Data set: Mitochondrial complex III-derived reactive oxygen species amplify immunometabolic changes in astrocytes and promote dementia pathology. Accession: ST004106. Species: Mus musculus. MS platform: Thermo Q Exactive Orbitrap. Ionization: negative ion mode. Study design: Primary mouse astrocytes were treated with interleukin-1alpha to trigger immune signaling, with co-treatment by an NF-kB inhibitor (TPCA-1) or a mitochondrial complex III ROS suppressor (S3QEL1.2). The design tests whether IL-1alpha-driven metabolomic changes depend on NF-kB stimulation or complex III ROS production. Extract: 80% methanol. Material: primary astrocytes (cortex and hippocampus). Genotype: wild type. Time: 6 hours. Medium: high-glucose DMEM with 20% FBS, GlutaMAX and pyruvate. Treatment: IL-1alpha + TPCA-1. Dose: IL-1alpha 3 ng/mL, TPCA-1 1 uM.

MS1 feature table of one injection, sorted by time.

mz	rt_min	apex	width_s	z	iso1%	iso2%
227.068	1.34	4.4e4	9	-	-	-
93.046	1.34	4.1e4	87	-	-	-
185.046	1.34	3.8e4	41	-	-	-
254.116	1.47	1.1e5	12	-	-	-
255.100	1.47	6.8e4	9	-	-	-
223.074	1.47	6.1e4	9	-	-	-
242.105	1.47	5.8e4	12	-	-	-
149.055	1.47	5.1e4	11	-	-	-
231.088	1.47	4.5e4	31	-	-	-
226.073	1.47	4.5e4	27	-	-	-
224.094	1.47	4.3e4	27	-	-	-
131.036	1.51	2.0e5	8	-	-	-
215.105	1.51	1.9e5	8	-	-	-
201.089	1.51	1.2e5	11	-	-	-
183.067	1.51	9.0e4	22	-	-	-
239.105	1.51	7.4e4	12	-	-	-
240.100	1.51	7.2e4	17	-	-	-
96.057	1.51	5.9e4	23	-	-	-
217.073	1.51	5.8e4	17	-	-	-
220.084	1.51	5.8e4	9	-	-	-
252.100	1.51	5.4e4	21	-	-	-
258.099	1.51	5.1e4	33	-	-	-
199.062	1.51	5.0e4	23	-	-	-
251.105	1.51	4.7e4	21	-	-	-
269.115	1.51	4.6e4	26	-	-	-
213.078	1.51	4.4e4	32	-	-	-
233.104	1.51	4.2e4	15	-	-	-
175.099	1.51	3.9e4	13	-	-	-
282.111	1.51	3.7e4	23	-	-	-
119.044	1.51	3.6e4	45	-	-	-
223.083	1.51	3.3e4	16	-	-	-
845.532	1.69	4.4e4	10	-	-	-
819.517	1.69	4.1e4	9	-	-	-
136.051	1.71	4.1e5	9	-	-	-
817.502	1.71	8.3e4	11	1	48	-
915.598	1.71	6.4e4	9	-	-	-
843.517	1.71	4.8e4	10	-	-	-
795.518	1.71	4.0e4	7	-	-	-
841.503	1.71	3.3e4	7	-	-	-
655.421	1.73	1.4e5	10	1	43	-
489.277	1.73	1.1e5	10	1	23	-
305.179	1.73	5.5e4	10	-	-	-
485.068	1.73	4.3e4	7	-	-	-
176.046	1.73	4.0e4	27	-	-	-
864.575	1.77	1.8e5	13	1	58	-
762.504	1.77	6.5e4	12	1	53	-
842.550	1.77	5.3e4	17	-	-	-
433.140	1.77	5.1e4	11	-	-	-
788.519	1.77	4.8e4	10	-	-	-
814.560	1.77	4.7e4	8	-	-	-
916.603	1.77	4.7e4	9	-	-	-
868.568	1.77	3.5e4	8	-	-	-
868.605	1.79	2.5e5	16	1	54	18
816.575	1.79	2.1e5	14	1	56	-
748.528	1.79	1.5e5	12	1	39	-
165.041	1.79	1.5e5	15	-	-	-
838.559	1.79	1.5e5	14	1	50	-
844.606	1.79	1.2e5	14	1	55	30
764.518	1.79	1.1e5	13	1	47	-
313.078	1.79	1.1e5	18	-	-	-
437.290	1.79	8.2e4	12	-	-	-
722.513	1.79	8.1e4	17	-	-	-
892.606	1.79	8.0e4	10	1	36	-
750.541	1.79	6.5e4	16	-	-	-
804.575	1.79	6.2e4	14	-	-	-
890.590	1.79	6.1e4	11	1	62	-
738.508	1.79	5.9e4	13	-	-	-
772.528	1.79	5.5e4	13	1	65	-
746.513	1.79	5.3e4	16	-	-	-
894.622	1.79	5.1e4	10	-	-	-
747.517	1.79	4.8e4	11	-	-	-
421.226	1.79	4.3e4	7	-	-	-
812.543	1.79	3.6e4	7	-	-	-
242.176	1.79	3.2e4	7	-	-	-
790.561	1.81	4.3e5	16	1	44	23
239.060	1.81	1.9e5	22	-	-	-
788.545	1.81	1.3e5	16	1	34	-
388.155	1.81	1.1e5	11	-	-	-
766.540	1.81	9.8e4	19	1	53	-
389.291	1.81	6.6e4	16	-	-	-
820.565	1.81	5.2e4	18	-	-	-
343.170	1.81	5.1e4	14	-	-	-
884.536	1.81	5.0e4	14	-	-	-
415.306	1.81	4.5e4	13	-	-	-
824.581	1.81	3.5e4	7	-	-	-
885.549	1.83	1.3e5	14	-	-	-
834.528	1.83	7.7e4	13	-	-	-
223.028	1.83	5.9e4	22	-	-	-
473.217	1.83	4.3e4	11	-	-	-
465.288	1.83	3.9e4	10	-	-	-
325.184	1.85	2.9e5	16	-	-	-
311.295	1.85	1.2e5	18	1	28	-
810.529	1.85	6.8e4	16	1	52	-
287.142	1.85	6.0e4	14	-	-	-
250.145	1.85	4.4e4	28	-	-	-
786.529	1.85	3.7e4	8	-	-	-
307.264	1.87	1.2e5	18	-	-	-
883.533	1.87	8.9e4	14	-	-	-
274.124	1.87	8.2e4	16	-	-	-
272.120	1.87	8.1e4	15	-	-	-
333.280	1.87	7.5e4	14	-	-	-
836.543	1.87	5.8e4	18	1	58	-
280.135	1.87	5.8e4	13	-	-	-
857.517	1.87	4.8e4	17	1	57	-
311.168	1.89	3.8e5	14	1	21	-
339.200	1.89	1.2e5	14	-	-	-
160.063	1.89	1.1e5	8	-	-	-
188.094	1.89	6.5e4	10	-	-	-
211.073	1.89	5.9e4	8	-	-	-
168.078	1.89	5.8e4	12	-	-	-
176.046	1.89	4.6e4	15	-	-	-
205.159	1.89	4.5e4	19	-	-	-
297.280	1.89	4.2e4	16	-	-	-
295.093	1.89	3.9e4	7	-	-	-
321.174	1.89	3.5e4	7	-	-	-
764.547	1.89	3.5e4	11	-	-	-
166.014	1.89	3.2e4	17	-	-	-
297.153	1.91	1.6e5	13	1	19	-
301.217	1.91	1.4e5	17	-	-	-
432.223	1.91	1.3e5	18	-	-	-
326.187	1.91	7.6e4	12	-	-	-
144.041	1.91	6.3e4	171	-	-	-
886.552	1.91	6.2e4	18	-	-	-
84.009	1.91	4.5e4	165	-	-	-
98.044	1.91	3.6e4	206	-	-	-
70.818	1.91	3.5e4	11	-	-	-
467.264	1.91	3.3e4	11	-	-	-
761.581	1.93	1.4e5	21	1	43	-
309.280	1.93	1.1e5	16	-	-	-
393.228	1.93	6.0e4	13	-	-	-
319.264	1.93	4.1e4	8	-	-	-
339.209	1.93	4.1e4	6	-	-	-
445.199	1.93	3.3e4	13	-	-	-
112.015	1.95	2.5e5	170	-	-	-
277.217	1.95	1.6e5	13	-	-	-
197.808	1.95	6.1e4	65	-	-	-
295.264	1.95	5.5e4	18	-	-	-
130.014	1.95	3.4e4	211	-	-	-
269.248	1.97	3.9e5	16	1	20	-
433.217	1.97	1.7e5	17	1	30	-
307.145	1.97	1.6e5	12	-	-	-
211.134	1.97	1.3e5	12	-	-	-
259.111	1.97	1.3e5	13	-	-	-
759.565	1.97	6.6e4	21	-	-	-
142.025	1.97	6.6e4	236	-	-	-
458.239	1.97	4.9e4	17	-	-	-
140.010	1.97	4.2e4	172	-	-	-
297.243	1.99	2.6e5	16	1	23	-
267.233	1.99	2.6e5	15	1	20	-
294.065	1.99	4.2e4	7	-	-	-
351.220	1.99	3.2e4	11	-	-	-
319.228	2.01	6.4e4	12	-	-	-
447.134	2.01	4.8e4	17	-	-	-
197.045	2.01	4.3e4	21	-	-	-
278.220	2.01	3.7e4	7	-	-	-
180.030	2.01	3.7e4	176	-	-	-
251.201	2.03	2.0e5	13	1	18	-
295.069	2.03	6.3e4	10	-	-	-
115.007	2.03	6.1e4	275	-	-	-
279.160	2.03	5.6e4	15	-	-	-
311.223	2.03	5.0e4	14	-	-	-
269.212	2.05	2.2e5	14	1	17	-
249.186	2.05	1.6e5	12	-	-	-
195.139	2.05	1.1e5	10	-	-	-
339.181	2.05	7.2e4	14	-	-	-
353.049	2.05	6.7e4	15	-	-	-
528.272	2.05	4.4e4	20	-	-	-
71.014	2.05	3.3e4	124	-	-	-
299.259	2.07	1.5e5	16	1	24	-
145.051	2.07	1.3e5	11	-	-	-
277.144	2.07	1.1e5	11	-	-	-
295.227	2.07	6.0e4	15	-	-	-
243.196	2.07	4.0e4	30	-	-	-
233.046	2.09	3.7e5	9	-	-	-
225.186	2.09	1.1e5	14	-	-	-
215.038	2.09	4.6e4	6	-	-	-
566.382	2.09	3.4e4	14	-	-	-
213.186	2.11	2.1e5	15	1	16	-
277.180	2.11	4.2e4	9	-	-	-
492.345	2.13	6.5e4	25	-	-	-
195.811	2.13	4.6e4	66	-	-	-
225.062	2.13	3.3e4	7	-	-	-
293.176	2.15	2.3e5	14	1	21	-
271.228	2.15	1.7e5	23	1	17	-
602.346	2.15	9.9e4	21	1	42	-
241.181	2.15	7.5e4	14	-	-	-
197.154	2.15	5.4e4	14	-	-	-
538.351	2.15	3.7e4	19	-	-	-
580.361	2.18	3.6e5	21	1	34	-
136.051	2.18	2.8e5	14	-	-	-
200.094	2.18	1.5e5	5	-	-	-
225.089	2.18	1.2e5	5	-	-	-
228.089	2.18	6.6e4	6	-	-	-
191.094	2.18	5.7e4	11	-	-	-
584.356	2.18	5.0e4	20	-	-	-
203.093	2.18	5.0e4	9	-	-	-
313.238	2.18	5.0e4	25	-	-	-
558.333	2.18	4.8e4	15	-	-	-
269.139	2.18	4.8e4	20	-	-	-
578.346	2.18	4.4e4	19	-	-	-
283.191	2.18	4.3e4	12	-	-	-
604.362	2.18	3.4e4	21	-	-	-
128.072	2.18	3.3e4	57	-	-	-
215.165	2.20	4.6e4	17	-	-	-
241.108	2.20	4.3e4	10	-	-	-
156.912	2.22	2.0e5	5	-	-	-
185.154	2.22	1.7e5	13	-	-	-
482.294	2.22	7.6e4	19	-	-	-
193.090	2.22	7.2e4	9	-	-	-
552.330	2.24	8.9e4	22	-	-	-
464.314	2.24	7.8e4	23	-	-	-
530.301	2.24	6.8e4	21	-	-	-
462.299	2.24	5.3e4	21	-	-	-
568.362	2.24	5.0e4	21	-	-	-
524.278	2.24	3.9e4	16	-	-	-
401.087	2.24	3.9e4	10	-	-	-
566.346	2.24	3.4e4	14	-	-	-
367.064	2.28	1.6e5	13	1	25	-
227.165	2.28	4.1e4	15	-	-	-
230.997	2.30	1.9e5	11	-	-	-
436.283	2.30	6.3e4	24	-	-	-
480.310	2.30	5.2e4	22	-	-	-
315.254	2.30	5.1e4	29	-	-	-
540.330	2.30	4.8e4	20	-	-	-
556.324	2.32	9.6e4	21	-	-	-
500.278	2.32	6.5e4	20	-	-	-
293.645	2.32	3.5e4	17	-	-	-
179.071	2.34	3.3e4	43	-	-	-
170.021	2.34	3.2e4	162	-	-	-
213.149	2.36	1.4e5	14	-	-	-
526.314	2.38	3.9e4	17	-	-	-
478.293	2.41	5.0e4	20	-	-	-
169.123	2.41	4.2e4	19	-	-	-
452.278	2.41	3.6e4	24	-	-	-
253.144	2.41	3.5e4	17	-	-	-
483.169	2.43	3.3e4	14	-	-	-
144.045	2.45	5.3e4	13	-	-	-
254.030	2.47	3.6e4	10	-	-	-
182.988	2.47	3.4e4	178	-	-	-
270.025	2.49	6.3e4	10	-	-	-
187.134	2.49	4.5e4	14	-	-	-
236.038	2.51	4.1e4	17	-	-	-
314.017	2.56	8.9e4	18	-	-	-
199.134	2.56	4.8e4	19	-	-	-
201.047	2.56	3.8e4	18	-	-	-
201.113	2.56	3.7e4	17	-	-	-
351.217	2.56	3.7e4	16	-	-	-
341.036	2.56	3.3e4	18	-	-	-
316.014	2.56	3.3e4	14	-	-	-
235.034	2.58	2.8e5	18	-	-	-
329.190	2.58	7.6e4	13	-	-	-
248.080	2.58	6.9e4	20	-	-	-
167.836	2.58	4.8e4	113	-	-	-
192.029	2.58	4.4e4	22	-	-	-
150.002	2.58	3.4e4	102	-	-	-
217.084	2.60	3.7e4	17	-	-	-
498.289	2.64	2.7e5	18	1	29	-
215.165	2.67	7.4e4	16	-	-	-
173.118	2.71	4.6e4	29	-	-	-
211.097	2.73	9.0e4	12	-	-	-
254.116	2.75	3.6e4	17	-	-	-
218.104	2.75	3.6e4	10	-	-	-
230.104	2.75	3.2e4	20	-	-	-
351.033	2.82	7.9e4	11	-	-	-
226.018	2.82	4.1e4	8	-	-	-
281.059	2.86	7.3e4	12	2	30	-
168.103	2.86	4.5e4	7	-	-	-
185.118	2.89	6.5e4	31	-	-	-
129.092	2.91	3.9e5	8	1	8	-
171.102	2.91	1.5e5	37	-	-	-
159.102	2.91	1.3e5	7	-	-	-
201.149	2.91	5.5e4	7	-	-	-
203.002	2.91	3.4e4	8	-	-	-
301.157	2.91	3.3e4	9	-	-	-
121.052	2.93	4.1e5	7	-	-	-
136.051	2.93	3.9e5	8	-	-	-
145.052	2.93	3.1e5	7	-	-	-
135.068	2.93	2.4e5	7	-	-	-
448.306	2.93	2.1e5	13	1	31	-
134.072	2.93	2.1e5	7	-	-	-
162.067	2.93	1.8e5	8	-	-	-
160.063	2.93	1.3e5	7	-	-	-
175.097	2.93	1.3e5	5	-	-	-
165.078	2.93	7.5e4	8	-	-	-
192.089	2.93	7.2e4	12	-	-	-
190.073	2.93	7.1e4	8	-	-	-
188.039	2.93	6.9e4	5	-	-	-
228.089	2.93	6.3e4	9	-	-	-
168.078	2.93	6.0e4	13	-	-	-
145.087	2.93	5.7e4	8	-	-	-
94.041	2.93	5.5e4	7	-	-	-
149.083	2.93	5.4e4	7	-	-	-
174.067	2.93	5.4e4	9	-	-	-
137.047	2.93	5.2e4	9	-	-	-
127.076	2.93	4.7e4	94	-	-	-
215.093	2.93	4.5e4	11	-	-	-
98.036	2.93	3.5e4	33	-	-	-
149.055	2.93	3.2e4	12	-	-	-
163.062	2.95	3.6e5	7	-	-	-
150.067	2.95	3.0e5	8	-	-	-
159.067	2.95	2.4e5	7	-	-	-
171.067	2.95	2.4e5	7	-	-	-
147.067	2.95	2.2e5	7	-	-	-
173.083	2.95	2.0e5	7	-	-	-
175.062	2.95	1.8e5	7	-	-	-
189.078	2.95	1.5e5	7	-	-	-
186.078	2.95	1.4e5	7	-	-	-
200.094	2.95	1.3e5	7	-	-	-
198.078	2.95	1.2e5	7	-	-	-
225.089	2.95	1.0e5	7	-	-	-
216.089	2.95	9.3e4	7	-	-	-
215.105	2.95	9.1e4	8	-	-	-
187.062	2.95	8.3e4	7	-	-	-
205.073	2.95	7.9e4	9	-	-	-
161.083	2.95	7.2e4	7	-	-	-
201.078	2.95	7.2e4	7	-	-	-
213.089	2.95	7.1e4	7	-	-	-
254.116	2.95	6.5e4	7	-	-	-
174.078	2.95	6.4e4	8	-	-	-
204.089	2.95	6.1e4	8	-	-	-
191.094	2.95	5.7e4	11	-	-	-
212.094	2.95	5.5e4	8	-	-	-
217.084	2.95	5.5e4	9	-	-	-
158.072	2.95	5.4e4	8	-	-	-
214.073	2.95	5.4e4	7	-	-	-
133.060	2.95	5.2e4	9	-	-	-
176.083	2.95	5.2e4	9	-	-	-
243.099	2.95	5.2e4	11	-	-	-
201.089	2.95	5.0e4	8	-	-	-
203.094	2.95	5.0e4	13	-	-	-
219.088	2.95	4.9e4	12	-	-	-
151.062	2.95	4.8e4	11	-	-	-
211.073	2.95	4.7e4	8	-	-	-
230.104	2.95	4.5e4	8	-	-	-
239.105	2.95	4.5e4	13	-	-	-
207.088	2.95	4.4e4	9	-	-	-
218.104	2.95	4.4e4	7	-	-	-
227.105	2.95	4.2e4	22	-	-	-
188.094	2.95	4.1e4	12	-	-	-
229.084	2.95	4.1e4	8	-	-	-
255.100	2.95	4.1e4	14	-	-	-
148.063	2.95	4.1e4	11	-	-	-
257.115	2.95	4.0e4	7	-	-	-
152.083	2.95	3.7e4	9	-	-	-
231.100	2.95	3.6e4	7	-	-	-
199.062	2.95	3.6e4	20	-	-	-
221.104	2.95	3.4e4	11	-	-	-
214.110	2.95	3.2e4	15	-	-	-
159.015	2.99	5.5e4	194	-	-	-
112.981	3.04	5.8e4	6	-	-	-
211.010	3.10	4.7e4	15	-	-	-
145.051	3.12	1.1e5	8	-	-	-
112.954	3.12	3.2e4	9	-	-	-
182.046	3.14	1.7e5	27	-	-	-
152.978	3.14	4.3e4	16	-	-	-
172.991	3.16	1.5e5	16	-	-	-
197.963	3.16	1.4e5	16	-	-	-
194.988	3.16	1.2e5	20	-	-	-
170.944	3.16	8.6e4	16	-	-	-
248.960	3.16	6.4e4	13	-	-	-
226.978	3.19	1.4e5	16	-	-	-
112.982	3.21	1.2e5	15	-	-	-
174.986	3.23	8.5e4	23	-	-	-
112.923	3.25	5.1e4	42	-	-	-
165.979	3.27	5.3e4	18	-	-	-
163.040	3.29	1.9e5	35	1	12	-
78.986	3.29	3.8e4	24	-	-	-
121.041	3.35	1.3e5	78	-	-	-
116.907	3.40	5.8e4	21	-	-	-
118.904	3.42	5.7e4	18	-	-	-
183.102	3.48	9.1e4	40	-	-	-
159.030	3.50	1.6e5	30	-	-	-
277.059	3.55	9.0e4	24	-	-	-
94.925	3.57	5.1e4	79	-	-	-
279.056	3.57	3.4e4	26	-	-	-
92.928	3.59	6.9e4	108	-	-	-
301.104	3.59	5.3e4	26	-	-	-
122.025	3.61	4.3e5	17	-	-	-
107.036	3.61	2.4e5	5	-	-	-
241.083	3.61	1.1e5	25	-	-	-
135.067	3.61	1.0e5	5	-	-	-
165.078	3.61	4.4e4	22	-	-	-
174.078	3.61	3.6e4	8	-	-	-
138.031	3.64	6.3e4	93	-	-	-
98.949	3.70	2.2e5	13	-	-	-
100.946	3.72	8.1e4	12	-	-	-
121.944	3.75	6.0e4	138	-	-	-
149.061	3.77	7.0e4	41	-	-	-
222.937	3.79	3.2e4	120	-	-	-
188.986	3.81	1.2e5	16	-	-	-
107.036	3.94	3.4e5	5	-	-	-
121.052	3.94	2.8e5	5	-	-	-
163.062	3.94	2.3e5	9	-	-	-
175.062	3.94	1.3e5	5	-	-	-
135.068	3.94	1.1e5	9	-	-	-
189.078	3.94	8.5e4	9	-	-	-
200.094	3.94	6.9e4	9	-	-	-
160.062	3.94	6.7e4	5	-	-	-
225.089	3.94	6.6e4	9	-	-	-
174.078	3.94	5.2e4	11	-	-	-
